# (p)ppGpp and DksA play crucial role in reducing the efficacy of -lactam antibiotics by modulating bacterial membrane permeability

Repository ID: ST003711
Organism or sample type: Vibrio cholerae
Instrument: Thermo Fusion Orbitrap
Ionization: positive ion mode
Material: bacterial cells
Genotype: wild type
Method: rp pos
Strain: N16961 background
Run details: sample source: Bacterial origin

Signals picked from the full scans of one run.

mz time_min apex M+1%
117.102 5.56 8.8e3 -
112.076 5.56 8.1e3 -
141.055 5.56 6.5e3 -
197.117 5.56 5.9e3 -
227.079 5.59 3.8e4 -
183.101 5.59 1.4e4 -
394.347 5.59 7.8e3 -
227.237 5.59 6.3e3 -
205.086 5.62 2.5e4 -
256.093 5.62 2.2e4 -
348.176 5.62 1.8e4 -
129.054 5.62 1.1e4 -
231.043 5.65 2.6e4 -
222.149 5.65 9.9e3 -
81.053 5.65 9.2e3 -
376.171 5.65 7.9e3 -
332.280 5.65 5.9e3 -
171.063 5.68 2.3e4 -
100.039 5.68 7.8e3 -
144.110 5.68 7.2e3 -
196.004 5.71 2.9e4 -
159.113 5.71 7.6e3 -
112.084 5.71 7.0e3 -
143.997 5.71 6.8e3 -
208.003 5.71 6.4e3 -
206.067 5.74 5.9e3 -
195.099 5.77 8.4e3 -
85.029 5.77 6.2e3 -
187.169 5.77 6.2e3 -
165.091 5.80 2.1e4 -
431.214 5.80 1.7e4 -
288.192 5.80 1.3e4 -
256.079 5.80 1.1e4 -
253.253 5.80 7.6e3 -
161.012 5.83 1.8e4 -
229.068 5.83 1.3e4 -
597.678 5.83 1.2e4 -
129.054 5.83 1.0e4 -
280.994 5.83 8.6e3 -
211.133 5.83 7.4e3 -
132.066 5.86 1.6e4 -
163.018 5.86 8.5e3 -
375.095 5.86 7.4e3 -
215.201 5.86 6.4e3 -
98.060 5.86 6.0e3 -
198.985 5.89 3.6e4 -
314.208 5.89 2.8e4 -
141.091 5.89 2.1e4 -
183.101 5.89 1.5e4 -
159.982 5.89 5.2e3 -
158.126 5.89 5.1e3 -
138.055 5.92 2.0e4 -
313.214 5.92 5.8e3 -
105.040 5.92 5.8e3 -
116.017 5.95 9.1e3 -
211.206 5.95 7.8e3 -
305.252 5.95 6.8e3 -
144.102 5.95 6.8e3 -
333.185 5.98 2.5e4 -
180.102 5.98 1.1e4 -
405.125 5.98 1.0e4 -
181.050 5.98 6.8e3 -
237.221 6.01 1.6e4 -
205.122 6.01 9.5e3 -
179.106 6.01 8.1e3 -
115.087 6.01 7.2e3 -
189.112 6.01 6.9e3 -
225.148 6.01 6.9e3 -
267.232 6.01 6.9e3 -
329.005 6.01 6.3e3 -
208.178 6.04 8.1e3 -
110.060 6.04 7.2e3 -
171.174 6.04 7.1e3 -
122.060 6.04 6.4e3 -
153.007 6.04 6.3e3 -
230.139 6.07 8.3e3 -
143.082 6.07 8.1e3 -
468.102 6.07 7.4e3 -
193.122 6.07 7.4e3 -
318.145 6.07 6.6e3 -
186.157 6.07 5.6e3 -
117.074 6.07 5.2e3 -
305.157 6.09 4.8e4 -
283.175 6.09 3.9e4 -
300.202 6.09 3.8e4 -
120.981 6.12 1.7e4 -
143.997 6.12 6.8e3 -
257.173 6.15 1.7e4 -
277.265 6.15 1.0e4 -
111.055 6.15 6.7e3 -
521.136 6.15 6.4e3 -
226.159 6.15 5.8e3 -
145.097 6.15 5.5e3 -
181.029 6.18 3.8e4 -
420.229 6.18 3.1e4 -
227.164 6.18 8.4e3 -
104.071 6.18 8.3e3 -
88.969 6.18 7.9e3 -
110.105 6.18 6.5e3 -
242.220 6.18 6.4e3 -
215.089 6.24 2.2e4 -
183.102 6.24 1.5e4 -
226.098 6.24 5.7e3 -
139.139 6.24 5.6e3 -
373.038 6.27 4.9e4 -
368.082 6.27 3.0e4 -
159.113 6.27 6.5e3 -
112.076 6.27 6.5e3 -
146.974 6.27 5.0e3 -
167.013 6.30 5.1e4 -
417.235 6.30 3.9e4 -
199.133 6.30 1.1e4 -
250.201 6.30 9.0e3 -
189.016 6.33 1.2e4 -
429.234 6.33 1.2e4 -
144.102 6.33 6.5e3 -
417.549 6.36 1.0e4 -
144.110 6.36 7.6e3 -
181.050 6.36 6.9e3 -
359.211 6.36 5.4e3 -
136.105 6.36 5.2e3 -
129.055 6.39 1.0e4 -
181.002 6.39 9.8e3 -
208.003 6.39 4.9e3 -
225.182 6.42 1.5e4 -
593.158 6.42 1.2e4 -
115.039 6.42 1.0e4 -
307.112 6.42 9.0e3 -
143.082 6.42 7.8e3 -
305.252 6.42 7.3e3 -
394.347 6.42 7.0e3 -
271.171 6.42 6.7e3 -
169.047 6.42 6.0e3 -
332.280 6.42 5.4e3 -
306.243 6.42 4.9e3 -
141.055 6.45 6.6e3 -
110.105 6.45 5.8e3 -
220.178 6.45 5.6e3 -
123.044 6.48 7.6e3 -
280.097 6.48 7.2e3 -
112.084 6.48 5.1e3 -
273.095 6.51 2.9e4 -
169.086 6.51 2.6e4 -
268.139 6.51 2.4e4 -
165.091 6.51 1.8e4 -
150.006 6.51 9.9e3 -
340.703 6.51 7.0e3 -
198.037 6.51 6.3e3 -
191.128 6.51 5.5e3 -
191.068 6.54 1.2e4 -
257.211 6.54 6.2e3 -
349.183 6.57 4.6e4 -
327.201 6.57 3.9e4 -
149.997 6.60 2.2e4 -
255.172 6.60 1.2e4 -
479.143 6.60 8.7e3 -
356.069 6.60 7.4e3 -
455.407 6.63 1.0e4 -
259.190 6.63 7.2e3 -
302.144 6.63 5.7e3 -
521.817 6.66 4.8e4 -
334.176 6.66 4.0e4 -
565.333 6.66 2.4e4 51
207.211 6.66 7.6e3 -
469.099 6.66 6.3e3 -
88.039 6.66 6.2e3 -
150.058 6.66 6.1e3 -
521.137 6.66 5.6e3 -
139.139 6.66 5.3e3 -
172.097 6.66 4.9e3 -
161.970 6.69 5.4e3 -
473.224 6.71 1.8e4 -
241.180 6.71 8.3e3 -
175.097 6.71 7.7e3 -
280.097 6.71 7.1e3 -
189.112 6.71 6.5e3 -
428.382 6.71 6.4e3 -
185.078 6.74 2.4e4 -
116.107 6.74 1.3e4 -
163.097 6.74 9.2e3 -
191.143 6.74 7.2e3 -
75.081 6.74 7.1e3 -
327.008 6.74 7.1e3 -
163.075 6.74 6.4e3 -
142.086 6.74 6.0e3 -
239.149 6.74 5.2e3 -
165.052 6.77 1.4e4 -
187.096 6.77 9.5e3 -
328.223 6.80 3.7e4 -
143.070 6.80 3.0e4 -
468.102 6.80 7.1e3 -
249.185 6.80 6.9e3 -
153.052 6.80 6.8e3 -
133.966 6.80 6.1e3 -
353.716 6.83 2.9e4 -
171.099 6.83 1.6e4 -
372.106 6.83 1.5e4 -
316.133 6.83 7.7e3 -
392.288 6.83 7.2e3 -
143.959 6.83 6.7e3 -
270.251 6.83 6.3e3 -
181.041 6.83 6.0e3 -
392.218 6.86 2.8e4 -
125.060 6.86 2.7e4 -
95.060 6.86 5.8e3 -
226.159 6.89 7.1e3 -
163.148 6.89 7.0e3 -
265.216 6.89 5.8e3 -
129.054 6.92 1.0e4 -
241.205 6.92 9.1e3 -
181.050 6.92 7.6e3 -
211.206 6.92 7.4e3 -
346.197 6.95 2.0e4 -
165.091 6.95 1.7e4 -
415.219 6.95 9.2e3 -
371.228 6.98 3.7e4 -
518.282 6.98 3.4e4 -
135.044 6.98 3.1e4 -
173.081 6.98 1.7e4 -
183.101 6.98 1.6e4 -
195.063 6.98 1.6e4 -
157.026 6.98 1.3e4 -
243.232 6.98 6.5e3 -
223.096 6.98 6.5e3 -
119.070 7.01 7.6e3 -
229.142 7.01 7.0e3 -
150.016 7.01 6.1e3 -
127.087 7.01 5.9e3 -
153.034 7.04 3.9e4 -
177.164 7.04 1.8e4 -
135.023 7.04 1.4e4 -
146.081 7.04 1.0e4 -
207.099 7.04 9.5e3 -
153.054 7.04 8.4e3 -
139.050 7.04 8.3e3 -
521.136 7.04 6.2e3 -
139.139 7.04 5.1e3 -
152.017 7.07 1.2e4 -
151.975 7.07 8.5e3 -
158.126 7.07 7.0e3 -
179.106 7.07 6.5e3 -
110.105 7.07 6.1e3 -
102.009 7.07 5.8e3 -
113.035 7.07 5.8e3 -
141.091 7.10 2.7e4 -
171.102 7.10 1.5e4 -
167.068 7.10 1.3e4 -
305.269 7.10 9.8e3 -
216.129 7.10 6.9e3 -
81.017 7.10 6.8e3 -
171.174 7.10 5.8e3 -
252.189 7.10 5.4e3 -
209.115 7.13 1.8e4 -
145.086 7.13 9.5e3 -
181.086 7.13 8.0e3 -
225.147 7.13 7.9e3 -
217.143 7.13 6.5e3 -
160.097 7.16 1.1e4 -
194.147 7.16 6.7e3 -
257.136 7.16 5.8e3 -
127.075 7.19 5.1e4 -
165.091 7.19 1.7e4 -
137.060 7.19 8.5e3 -
111.055 7.19 5.5e3 -
318.181 7.22 3.7e4 -
396.231 7.22 2.9e4 -
212.053 7.22 9.0e3 -
428.382 7.22 4.8e3 -
552.949 7.25 2.0e4 -
332.218 7.25 1.9e4 -
235.094 7.25 1.8e4 -
174.113 7.25 1.4e4 -
128.107 7.25 1.4e4 -
159.113 7.25 7.5e3 -
198.037 7.25 6.5e3 -
318.144 7.25 6.4e3 -
165.164 7.25 6.3e3 -
220.178 7.25 5.5e3 -
136.105 7.28 6.6e3 -
142.949 7.28 5.9e3 -
380.182 7.31 1.4e4 -
129.054 7.31 8.8e3 -
227.164 7.31 6.9e3 -
153.053 7.31 6.5e3 -
100.039 7.31 5.9e3 -
163.148 7.33 8.7e3 -
521.136 7.33 7.0e3 -
141.091 7.36 2.5e4 -
205.012 7.36 1.5e4 -
171.101 7.36 1.4e4 -
215.143 7.36 1.2e4 -
392.288 7.36 8.2e3 -
125.133 7.36 5.8e3 -
208.818 7.36 5.1e3 -
247.094 7.39 1.1e4 -
520.139 7.42 1.1e4 -
225.112 7.42 1.1e4 -
271.169 7.42 9.3e3 -
144.102 7.42 9.2e3 -
330.239 7.45 3.5e4 -
279.120 7.45 1.1e4 -
479.143 7.45 9.0e3 -
213.112 7.45 8.7e3 -
164.136 7.45 8.6e3 -
481.262 7.48 4.8e4 -
217.107 7.48 3.9e4 -
265.104 7.48 1.1e4 -
129.054 7.48 9.1e3 -
156.146 7.48 7.9e3 -
206.067 7.48 6.9e3 -
185.190 7.48 6.5e3 -
213.073 7.51 3.1e4 -
217.047 7.51 3.0e4 -
182.081 7.51 2.6e4 -
195.065 7.51 1.9e4 -
185.081 7.51 1.9e4 -
157.086 7.51 1.8e4 -
136.076 7.51 1.4e4 -
281.248 7.51 8.3e3 -
116.017 7.51 8.2e3 -
193.086 7.51 7.7e3 -
158.012 7.51 6.9e3 -
236.113 7.54 3.6e4 -
205.086 7.54 2.0e4 -
165.091 7.54 1.6e4 -
88.969 7.54 7.5e3 -
280.097 7.54 6.1e3 -
159.065 7.57 2.9e4 -
123.081 7.57 1.7e4 -
191.068 7.57 1.7e4 -
478.146 7.57 1.3e4 -
572.329 7.60 4.5e4 -
157.159 7.60 7.4e3 -
394.347 7.60 6.2e3 -
153.091 7.63 3.9e4 -
342.239 7.63 2.8e4 -
175.073 7.63 1.6e4 -
372.106 7.63 1.2e4 -
257.139 7.63 1.0e4 -
188.128 7.63 9.9e3 -
207.100 7.63 7.8e3 -
242.220 7.63 6.4e3 -
259.190 7.63 5.8e3 -
217.143 7.63 5.7e3 -
117.074 7.63 5.7e3 -
193.084 7.66 3.1e4 -
277.105 7.66 7.3e3 -
306.243 7.66 7.2e3 -
171.063 7.66 6.9e3 -
521.137 7.66 5.6e3 -
69.070 7.69 2.5e4 -
259.227 7.69 1.0e4 -
129.054 7.69 9.7e3 -
455.407 7.69 7.0e3 -
114.055 7.72 1.9e4 -
199.097 7.72 1.1e4 -
197.078 7.75 5.1e4 -
360.213 7.75 4.0e4 -
175.097 7.75 1.6e4 -
203.128 7.75 1.6e4 -
151.075 7.75 1.0e4 -
189.112 7.75 9.7e3 -
179.106 7.75 8.8e3 -
134.038 7.75 8.7e3 -
136.105 7.75 5.7e3 -
141.091 7.78 2.5e4 -
265.253 7.78 8.7e3 -
569.314 7.81 4.1e4 -
218.183 7.81 6.8e3 -
405.125 7.81 6.6e3 -
218.028 7.84 1.5e4 -
138.055 7.84 9.7e3 -
221.078 7.84 7.3e3 -
131.107 7.87 2.9e4 -
194.139 7.87 2.4e4 -
872.386 7.87 2.1e4 -
871.717 7.87 1.8e4 -
90.055 7.87 1.6e4 -
302.145 7.87 8.9e3 -
271.263 7.87 7.9e3 -
193.084 7.90 3.6e4 -
344.255 7.90 3.2e4 -
141.091 7.90 2.7e4 -
171.102 7.90 1.9e4 -
122.009 7.90 1.4e4 -
177.032 7.90 1.0e4 -
216.129 7.90 8.2e3 -
235.190 7.90 7.9e3 -
172.978 7.90 6.9e3 -
357.698 7.93 3.1e4 -
195.063 7.93 2.5e4 -
137.060 7.93 1.5e4 -
143.082 7.93 8.0e3 -
139.050 7.93 7.5e3 -
169.047 7.93 6.4e3 -
167.023 7.93 5.9e3 -
659.725 7.95 3.5e4 60
477.146 7.95 3.4e4 -
207.099 7.95 3.2e4 -
91.039 7.95 1.6e4 -
